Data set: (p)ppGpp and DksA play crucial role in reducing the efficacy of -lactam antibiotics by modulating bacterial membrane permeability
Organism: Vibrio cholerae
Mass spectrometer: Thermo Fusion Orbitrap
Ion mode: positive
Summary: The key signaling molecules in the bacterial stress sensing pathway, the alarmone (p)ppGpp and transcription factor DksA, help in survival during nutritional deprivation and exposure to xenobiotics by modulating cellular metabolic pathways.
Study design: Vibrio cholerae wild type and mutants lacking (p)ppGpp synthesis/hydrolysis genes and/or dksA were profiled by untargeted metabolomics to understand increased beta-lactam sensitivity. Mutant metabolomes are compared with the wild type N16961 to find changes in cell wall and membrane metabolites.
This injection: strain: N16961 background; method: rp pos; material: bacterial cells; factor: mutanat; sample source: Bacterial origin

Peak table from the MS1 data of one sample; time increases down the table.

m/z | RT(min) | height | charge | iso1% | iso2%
237.185 | 0.13 | 5.6e3 | - | - | -
374.103 | 0.16 | 8.4e3 | - | - | -
143.959 | 0.16 | 5.0e3 | - | - | -
442.301 | 0.16 | 4.5e3 | - | - | -
107.967 | 0.16 | 4.0e3 | - | - | -
376.260 | 0.19 | 5.5e3 | - | - | -
465.128 | 0.22 | 3.8e3 | - | - | -
155.030 | 0.22 | 3.3e3 | - | - | -
118.094 | 0.22 | 3.3e3 | - | - | -
145.086 | 0.25 | 5.2e3 | - | - | -
279.272 | 0.25 | 3.7e3 | - | - | -
334.189 | 0.25 | 3.6e3 | - | - | -
217.159 | 0.25 | 2.9e3 | - | - | -
129.055 | 0.28 | 6.2e3 | - | - | -
131.107 | 0.31 | 5.4e3 | - | - | -
172.992 | 0.31 | 4.6e3 | - | - | -
131.002 | 0.31 | 3.7e3 | - | - | -
195.101 | 0.31 | 3.5e3 | - | - | -
270.251 | 0.34 | 5.6e3 | - | - | -
113.019 | 0.37 | 4.4e3 | - | - | -
165.091 | 0.40 | 3.7e4 | - | - | -
250.201 | 0.40 | 4.5e3 | - | - | -
95.049 | 0.40 | 4.1e3 | - | - | -
152.017 | 0.40 | 3.7e3 | - | - | -
120.981 | 0.43 | 2.3e4 | - | - | -
449.122 | 0.43 | 5.3e3 | - | - | -
185.081 | 0.43 | 3.7e3 | - | - | -
253.180 | 0.43 | 3.0e3 | - | - | -
229.180 | 0.46 | 4.8e3 | - | - | -
183.102 | 0.48 | 8.7e3 | - | - | -
141.066 | 0.48 | 4.2e3 | - | - | -
267.232 | 0.48 | 4.0e3 | - | - | -
161.012 | 0.54 | 3.6e4 | - | - | -
125.986 | 0.54 | 3.4e4 | - | - | -
166.986 | 0.54 | 1.8e4 | - | - | -
176.971 | 0.54 | 1.4e4 | - | - | -
177.007 | 0.54 | 1.4e4 | - | - | -
143.997 | 0.54 | 1.3e4 | - | - | -
441.298 | 0.60 | 4.0e4 | - | - | -
185.115 | 0.60 | 3.6e4 | - | - | -
